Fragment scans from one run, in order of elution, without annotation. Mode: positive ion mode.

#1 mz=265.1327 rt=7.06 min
DOMINANT (above 30% of base peak): 95.0122
INTERMEDIATE (5-30%): 173.0606 83.0487 147.0779 96.0158 145.0649 135.0777 137.0964 165.0894 163.0732
MINOR (below 5%): 105.0650 119.0804

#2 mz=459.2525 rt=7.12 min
DOMINANT (above 30% of base peak): 301.2141 319.2259
INTERMEDIATE (5-30%): 283.2103 95.0851 165.1259 302.2205 320.2215 223.1364 109.1015 121.1029 423.2402 147.1166 255.2155 123.1151 245.1577 265.1902 133.1021 149.1321 163.1500 273.2241 107.0848 135.1151

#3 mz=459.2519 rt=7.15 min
DOMINANT (above 30% of base peak): 301.2161 319.2258 283.2050
INTERMEDIATE (5-30%): 302.2199 320.2328 95.0858 273.2176 161.1297 147.1148 107.0865 245.1545 149.1291 133.1038 173.1350 109.1040 81.0702 135.1165 255.2117 291.2297 177.1253 163.1471 119.0847

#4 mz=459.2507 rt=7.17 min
DOMINANT (above 30% of base peak): 301.2161 319.2288
INTERMEDIATE (5-30%): 302.2151 273.2232 107.0886 135.1145 283.2039 255.2098 121.1016 109.0986 245.1574 223.1363 161.1325 189.1267 149.0967 205.1415 189.1644 213.1705 320.2269 337.2297 153.0964 265.1936

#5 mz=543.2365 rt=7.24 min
DOMINANT (above 30% of base peak): 169.1217 177.0549 179.0689 311.1477 121.1012 123.1175
INTERMEDIATE (5-30%): 331.1782 167.1103 195.0626 151.1110 149.0936 107.0831 127.0390 197.0794 180.0729 170.1259 175.0364 313.1649 489.1981 111.0807 332.1817 490.2015

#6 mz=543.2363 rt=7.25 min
DOMINANT (above 30% of base peak): 169.1221 177.0535 179.0688 121.1008 331.1758 123.1166
INTERMEDIATE (5-30%): 167.1075 149.0956 175.0388 327.1606 311.1584 151.1087 81.0667 178.0576 145.0524 313.1631 170.1274 187.1373 489.2057 127.0391 345.1797 332.1736

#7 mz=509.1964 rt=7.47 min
DOMINANT (above 30% of base peak): 163.0387
INTERMEDIATE (5-30%): 164.0477 325.1118 185.1220 139.1295 145.0237 145.0532

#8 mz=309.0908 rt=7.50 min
DOMINANT (above 30% of base peak): 163.0395
INTERMEDIATE (5-30%): 145.0268 164.0436 135.0416 149.0965 93.0695 79.0540
MINOR (below 5%): 240.1529 147.0797 153.0898

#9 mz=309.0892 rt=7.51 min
DOMINANT (above 30% of base peak): 163.0398
INTERMEDIATE (5-30%): 145.0281 164.0428 135.0472 117.0330 137.1026
MINOR (below 5%): 109.0628 95.0525 97.0999 171.1224

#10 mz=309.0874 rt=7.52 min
DOMINANT (above 30% of base peak): 163.0406
INTERMEDIATE (5-30%): 145.0293 135.0465 164.0416 93.0659 165.0685 117.0296
MINOR (below 5%): 71.0467

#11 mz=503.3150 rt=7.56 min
DOMINANT (above 30% of base peak): 323.2578 305.2491 287.2371
INTERMEDIATE (5-30%): 341.2650 306.2461 95.0832 324.2580 269.2272 135.1139 342.2763 147.1137 123.1190 119.0884 131.0856 107.0834 109.0983 133.1004 81.0706 288.2434 270.2323 199.1426 97.1016

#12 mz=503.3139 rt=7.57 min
DOMINANT (above 30% of base peak): 323.2557 305.2452 341.2677 287.2385 306.2515
INTERMEDIATE (5-30%): 324.2626 269.2296 123.1197 135.1147 121.1014 342.2725 95.0865 109.1043 93.0691 149.1350 288.2594 147.1230 213.1698 199.1465 145.0435 81.0715 85.0281

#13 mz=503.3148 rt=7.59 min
DOMINANT (above 30% of base peak): 305.2468 323.2572 287.2347
INTERMEDIATE (5-30%): 341.2701 324.2607 269.2217 342.2750 306.2541 95.0885 199.1345 201.1669 147.1130 275.2375 161.1355 111.1163 135.1168 109.1020 123.1169 81.0693 85.0252 249.1823 163.1586

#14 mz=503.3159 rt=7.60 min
DOMINANT (above 30% of base peak): 305.2460 323.2574 341.2705 287.2353
INTERMEDIATE (5-30%): 324.2596 269.2299 306.2488 121.1039 288.2367 109.1016 239.1748 159.1147 163.1441 187.1476 149.1339 135.1152 131.0864 213.1688 231.1697 185.1293 123.1169 293.2501

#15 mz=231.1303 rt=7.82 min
DOMINANT (above 30% of base peak): 95.0124 121.1004
INTERMEDIATE (5-30%): 93.0696 105.0705 81.0690 91.0545 79.0546 119.0846 96.0138 109.0662 77.0369 97.0257

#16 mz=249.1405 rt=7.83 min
DOMINANT (above 30% of base peak): 95.0114 121.1006 93.0693
INTERMEDIATE (5-30%): 105.0680 81.0692 83.0510 81.0283 107.0943 99.0435 109.0651 85.0617 119.0792 79.0530 123.0403 91.0538 155.0865 97.0241 159.0741 122.1048 145.1303 147.0780 135.0752

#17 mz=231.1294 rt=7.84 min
DOMINANT (above 30% of base peak): 95.0130
INTERMEDIATE (5-30%): 121.1020 93.0709 105.0715 81.0688 79.0541 96.0157 91.0545
MINOR (below 5%): 77.0376 109.0670 85.0620

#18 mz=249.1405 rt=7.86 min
DOMINANT (above 30% of base peak): 95.0126 121.1006
INTERMEDIATE (5-30%): 93.0699 105.0702 99.0449 147.0793 85.0642 109.0638 91.0539 79.0545
MINOR (below 5%): 119.0867 122.1071 81.0327

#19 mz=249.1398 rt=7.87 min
DOMINANT (above 30% of base peak): 95.0130 121.1016
INTERMEDIATE (5-30%): 93.0689 85.0655 105.0677 96.0134 119.0869 99.0428 109.0643
MINOR (below 5%): 79.0539 122.1075

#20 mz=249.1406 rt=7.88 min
DOMINANT (above 30% of base peak): 95.0121 121.1011
INTERMEDIATE (5-30%): 93.0693 85.0652 105.0684 79.0528 96.0156 147.0807 81.0685 122.1042 99.0446 165.0913 119.0858
MINOR (below 5%): 91.0530

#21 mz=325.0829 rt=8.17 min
DOMINANT (above 30% of base peak): 163.0381
INTERMEDIATE (5-30%): 177.0530 145.0244 69.0323 164.0387 95.0879 117.0321 121.1047 181.0476 123.0863 135.0418 191.1205 93.0712 135.1219 287.0865 101.0204 133.0990 149.1227 125.1049 149.0931 188.1603

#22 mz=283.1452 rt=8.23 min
DOMINANT (above 30% of base peak): 95.0143 137.0964
INTERMEDIATE (5-30%): 161.0580 147.0796 167.0688 165.0924 83.0475 175.0745 163.0784 193.0866 95.0840 125.0617 119.0862 93.0730 145.0671 121.0751 97.0686 131.0827 96.0185 107.0668 67.0728 173.0782

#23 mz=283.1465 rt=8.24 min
DOMINANT (above 30% of base peak): 95.0119 137.0950
INTERMEDIATE (5-30%): 161.0609 147.0794 109.1011 193.0872 165.0933 95.0878 167.0744 129.0675 83.0492 125.0626 91.0511 107.0485 119.0928 126.0928 173.0614 81.0345
MINOR (below 5%): 93.0686 96.0167 135.1187 148.0806

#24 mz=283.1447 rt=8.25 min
DOMINANT (above 30% of base peak): 95.0130 137.0966
INTERMEDIATE (5-30%): 165.0894 161.0594 147.0825 138.1016 109.1009 83.0494 167.0692 119.0846 193.0888 168.0833 96.0176 121.0959 95.0707 145.0648 147.1402 175.0755 193.1436 107.0476 173.0630
MINOR (below 5%): 107.0965

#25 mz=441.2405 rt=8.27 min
DOMINANT (above 30% of base peak): 301.2167 319.2232
INTERMEDIATE (5-30%): 121.1023 147.1151 81.0701 302.2246 149.1299 320.2314 109.1006 107.0889 163.1466 273.2166 123.1153 283.2006 95.0821 265.1892 159.1145 133.0976 177.1265 119.0835 179.1042 135.1154

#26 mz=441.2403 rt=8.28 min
DOMINANT (above 30% of base peak): 301.2166 319.2260 302.2180
INTERMEDIATE (5-30%): 107.0843 255.2052 121.0992 133.0996 123.1150 283.2015 320.2318 93.0698 317.2097 145.1001 165.1248 273.2170 135.1160 173.1338 161.1314 213.1619 109.1014 159.1161 177.1261

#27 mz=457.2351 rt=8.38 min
DOMINANT (above 30% of base peak): 317.2097 299.2010 335.2224 271.2079
INTERMEDIATE (5-30%): 95.0823 318.2155 123.1176 289.2124 107.0892 173.1421 301.2144 159.1184 253.1924 281.1936 147.1165 317.2719 121.0640 135.0785 151.1088 177.1321 199.1517 121.0998

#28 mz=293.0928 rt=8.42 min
DOMINANT (above 30% of base peak): 147.0439
INTERMEDIATE (5-30%): 148.0463 119.0522 149.0471
MINOR (below 5%): 109.0721

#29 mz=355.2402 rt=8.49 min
DOMINANT (above 30% of base peak): 123.1172 95.0866 109.1003 107.0865 119.0856 105.0694 121.1027 81.0698 319.2240 173.1316 161.1301 187.1482 149.1343 147.1171
INTERMEDIATE (5-30%): 159.1171 301.2170 135.1166 139.0735 255.2080 137.0959 289.2184 133.1039

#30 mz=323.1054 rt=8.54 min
DOMINANT (above 30% of base peak): 177.0545
INTERMEDIATE (5-30%): 145.0282 178.0591
MINOR (below 5%): 163.0405

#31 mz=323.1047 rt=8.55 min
DOMINANT (above 30% of base peak): 177.0550 145.0276
INTERMEDIATE (5-30%): 178.0563

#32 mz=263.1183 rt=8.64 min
DOMINANT (above 30% of base peak): 95.0127 151.0755
INTERMEDIATE (5-30%): 153.0928 83.0488 179.0649 69.0335 135.0821 81.0667 219.1745 145.0650 138.0580 117.0696 145.0974 119.0812 181.0608

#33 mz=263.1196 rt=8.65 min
DOMINANT (above 30% of base peak): 95.0129 151.0758
INTERMEDIATE (5-30%): 96.0162 219.1733 153.0936 83.0532
MINOR (below 5%): 93.0770 179.0660 95.0544 99.0447 107.0502

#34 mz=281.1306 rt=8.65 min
DOMINANT (above 30% of base peak): 95.0132
INTERMEDIATE (5-30%): 173.0571 99.0439 145.0656 117.0711 67.0541 167.0696 147.0766 135.0860 163.0736
MINOR (below 5%): 96.0150 149.0596 71.0481 177.0841

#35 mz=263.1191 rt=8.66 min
DOMINANT (above 30% of base peak): 95.0122 151.0759
INTERMEDIATE (5-30%): 153.0933 69.0350 83.0519 96.0150 152.0800
MINOR (below 5%): 125.0972 105.0730

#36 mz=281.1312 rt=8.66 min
DOMINANT (above 30% of base peak): 95.0121 173.0599
INTERMEDIATE (5-30%): 99.0439 147.0835 145.0663 167.0701 119.0878 165.0902 135.0776 81.0321 117.0701
MINOR (below 5%): 100.0555 105.0685 79.0515 83.0527

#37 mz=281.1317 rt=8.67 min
DOMINANT (above 30% of base peak): 95.0126
INTERMEDIATE (5-30%): 173.0602 99.0431 145.0648 147.0791 191.0715 167.0709 95.0496 135.0844 148.0789
MINOR (below 5%): 83.0507 165.0899 174.0646 163.0774 117.0720

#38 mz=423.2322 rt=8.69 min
DOMINANT (above 30% of base peak): 301.2184 319.2267 283.2055
INTERMEDIATE (5-30%): 95.0850 320.2302 255.2079 265.1920 302.2196 107.0844 133.0984 123.1166 273.2172 173.1293 135.1165 199.1481 121.1038 149.0948 185.1290 147.1172 165.1275 159.1144 109.1032

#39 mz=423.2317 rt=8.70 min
DOMINANT (above 30% of base peak): 301.2151 319.2260 273.2242
INTERMEDIATE (5-30%): 255.2106 265.1975 320.2259 283.2072 121.1006 149.1301 302.2198 95.0863 133.1008 107.0841 81.0694 147.1142 173.1308 123.1143 165.1259 137.0959 145.0995 191.1459 93.0698

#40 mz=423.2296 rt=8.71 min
DOMINANT (above 30% of base peak): 301.2159 319.2274 302.2151
INTERMEDIATE (5-30%): 283.2098 81.0678 107.0857 149.1320 135.1160 159.1147 121.1013 109.1008 95.0854 265.1949 273.2230 105.0667 133.1028 255.2041 123.1184 147.1137 199.1493 131.0853 320.2339

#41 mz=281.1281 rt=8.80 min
DOMINANT (above 30% of base peak): 83.0494 183.0654
INTERMEDIATE (5-30%): 123.0459 95.0134 99.0434 165.0505 95.0501 147.0817 79.0566 137.0589 84.0506 81.0337 145.0697 124.0492 149.0933
MINOR (below 5%): 93.0798 107.0859 184.0669 85.0631 135.0825 111.0785 105.0308

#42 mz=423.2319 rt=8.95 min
DOMINANT (above 30% of base peak): 301.2177 265.1977 283.2049 319.2249 302.2157
INTERMEDIATE (5-30%): 109.1010 121.0998 95.0853 219.1401 227.1423 231.1389 213.1271 159.1169 284.2104 133.1045 255.2080 225.1608 185.1323 147.1164 105.0694 193.1205 173.1355

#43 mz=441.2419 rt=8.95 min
DOMINANT (above 30% of base peak): 301.2172 319.2285
INTERMEDIATE (5-30%): 121.1033 107.0844 273.2175 302.2213 161.1293 255.2100 95.0844 147.1156 173.1320 320.2312 165.1272 81.0689 109.1005 283.2102 259.1715 299.2035 149.1341 163.1479 159.1141 133.0994

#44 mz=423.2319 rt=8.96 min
DOMINANT (above 30% of base peak): 301.2161 265.1938 283.2081 161.1337
INTERMEDIATE (5-30%): 255.2056 319.2298 201.1299 302.2176 173.1323 135.1164 185.1344 159.1165 121.1005 199.1499 95.0849 147.1139 133.1016 284.2058 109.0982 107.0867 219.1380 223.1468

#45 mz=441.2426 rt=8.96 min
DOMINANT (above 30% of base peak): 301.2167 319.2266
INTERMEDIATE (5-30%): 109.1017 273.2200 147.1168 149.1312 163.1483 121.1001 302.2197 95.0855 283.2050 119.0831 107.0848 135.1158 255.2087 133.1045 320.2370 151.1098 199.1466 81.0695 93.0670 161.1318

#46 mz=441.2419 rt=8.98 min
DOMINANT (above 30% of base peak): 301.2183 319.2305
INTERMEDIATE (5-30%): 109.0997 149.1334 121.1006 95.0861 303.2261 123.1163 320.2299 302.2234 283.2087 163.1505 133.1003 255.2121 165.1283 159.1177 139.1123 135.1163 199.1461 265.1937 161.1324 81.0705

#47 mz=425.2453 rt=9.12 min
DOMINANT (above 30% of base peak): 139.1131 95.0849 121.1017
INTERMEDIATE (5-30%): 81.0690 109.0994 93.0689 133.1015 135.1167 149.0969 137.1304 140.1194 123.1164 119.0947 301.2137 321.2336 191.1435 147.1162 105.0680 123.0797 303.2368 145.0977 97.0647

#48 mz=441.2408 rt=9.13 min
DOMINANT (above 30% of base peak): 301.2162 121.1014 147.1178 81.0690 173.1322 319.2254 107.0864 133.1006 145.1017 159.1144 109.1031 95.0847 185.1320 93.0687 139.1121 302.2210 149.1276 123.1151 135.1168 105.0689
INTERMEDIATE (5-30%): 119.0864 283.2027

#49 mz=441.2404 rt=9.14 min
DOMINANT (above 30% of base peak): 301.2153 121.1021 119.0836 133.0995 255.2083 139.1131 95.0852 147.1178 145.1024 109.1010 81.0708 107.0879
INTERMEDIATE (5-30%): 105.0697 283.2039 173.1335 135.1189 93.0693 319.2299 187.1449 163.1113 131.0851 199.1489

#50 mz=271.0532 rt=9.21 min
DOMINANT (above 30% of base peak): 153.0187 103.0501 213.1648 145.0965

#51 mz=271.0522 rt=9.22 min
DOMINANT (above 30% of base peak): 153.0171 119.0518 201.1554 133.1204

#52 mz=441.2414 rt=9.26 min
DOMINANT (above 30% of base peak): 301.2188 123.1157 283.2032 255.2117 95.0861 121.1031 185.1323 133.0999 273.2237 93.0681
INTERMEDIATE (5-30%): 199.1467 81.0702 107.0860 161.1313 159.1161 135.1175 173.1327 119.0873 319.2315 149.1302 109.1017 147.1187

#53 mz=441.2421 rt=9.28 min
DOMINANT (above 30% of base peak): 301.2161 123.1179 255.2110 95.0855 283.2070 121.1014
INTERMEDIATE (5-30%): 133.1017 161.1312 199.1466 109.1004 273.2194 107.0854 135.1163 147.1170 81.0693 302.2204 185.1330 173.1325 93.0687 119.0866 159.1150 213.1640

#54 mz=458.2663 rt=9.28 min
DOMINANT (above 30% of base peak): 301.2155 423.2382 319.2198 405.2271 302.2177
INTERMEDIATE (5-30%): 273.2180 424.2432 255.2088 165.0911 107.0871 95.0846 119.0863 137.0954 121.1021 149.1310 109.1022 123.1173 283.2097 199.1476 219.1385 127.1131 213.1597

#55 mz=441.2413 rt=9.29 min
DOMINANT (above 30% of base peak): 301.2158 123.1170 255.2104 283.2037
INTERMEDIATE (5-30%): 121.1012 107.0864 95.0856 147.1185 133.1031 161.1334 273.2237 302.2221 173.1319 109.1016 81.0692 185.1320 135.1158 199.1490 213.1618 175.1484 119.0848 319.2262

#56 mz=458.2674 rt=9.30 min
DOMINANT (above 30% of base peak): 301.2158 405.2272 423.2394
INTERMEDIATE (5-30%): 302.2165 255.2126 319.2242 283.2011 133.1003 123.1161 147.1158 406.2354 161.1329 273.2195 109.0985 245.1501 107.0845 424.2336 119.0855 93.0701 135.1169 199.1444 95.0856

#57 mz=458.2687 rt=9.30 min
DOMINANT (above 30% of base peak): 301.2141 423.2363
INTERMEDIATE (5-30%): 405.2356 319.2246 302.2188 123.1157 255.2101 283.2067 273.2203 107.0856 424.2426 95.0851 119.0841 121.1026 109.1026 161.1331 213.1574 81.0671 145.1032 159.1166 199.1477 133.1016

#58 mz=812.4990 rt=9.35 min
DOMINANT (above 30% of base peak): 355.2482
INTERMEDIATE (5-30%): 441.2492 356.2576 423.2525 372.2727 458.2935 471.1432 366.6613 354.9215

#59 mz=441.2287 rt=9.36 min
DOMINANT (above 30% of base peak): 301.2182 123.1161 255.2100 283.2036
INTERMEDIATE (5-30%): 121.1017 133.1024 147.1164 302.2188 95.0868 107.0845 81.0692 273.2207 173.1339 161.1308 119.0844 109.1024 159.1149 199.1501 319.2278 145.1026 185.1317 135.1191

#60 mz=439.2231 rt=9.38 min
DOMINANT (above 30% of base peak): 301.2160 123.1168
INTERMEDIATE (5-30%): 255.2102 121.1016 107.0847 283.2056 147.1167 95.0859 159.1148 161.1336 319.2224 273.2229 173.1352 133.1023 135.1166 139.1096 213.1653 81.0690 83.0883 175.1517 109.1014 149.1328

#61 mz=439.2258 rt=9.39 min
DOMINANT (above 30% of base peak): 301.2162 123.1159 255.2103 283.2087 139.1100 121.0999 95.0853
INTERMEDIATE (5-30%): 131.0844 109.1022 133.1013 159.1142 273.2190 163.1109 199.1465 173.1314 119.0843 147.1190 185.1354 319.2301 299.1971 149.1284 135.1164

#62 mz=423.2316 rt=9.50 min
DOMINANT (above 30% of base peak): 301.2166 319.2284 95.0858 121.1021 273.2194 147.1188 255.2145 109.1016 161.1320
INTERMEDIATE (5-30%): 133.1004 93.0708 123.1175 107.0855 302.2185 149.1322 199.1450 283.2055 135.1156 159.1161 320.2312 187.1464 81.0703

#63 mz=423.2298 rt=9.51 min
DOMINANT (above 30% of base peak): 319.2276 301.2164 95.0851 273.2266 81.0695 123.1182
INTERMEDIATE (5-30%): 255.2110 283.2038 107.0843 147.1156 121.1016 135.1170 93.0699 320.2315 109.1006 133.1020 199.1469 119.0854 173.1328 145.1019 302.2225 105.0697

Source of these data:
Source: Eremophila ramiflora
MS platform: micrOTOF-Q II
Preparation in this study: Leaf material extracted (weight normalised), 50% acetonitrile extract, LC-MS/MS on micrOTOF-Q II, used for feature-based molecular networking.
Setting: eremean
Phylogenetic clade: h11
Material: leaf extract
Dataset: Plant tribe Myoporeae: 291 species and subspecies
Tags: Eremophila, Scrophulariaceae, Myoporeae, diterpenoid, serrulatane, viscidane
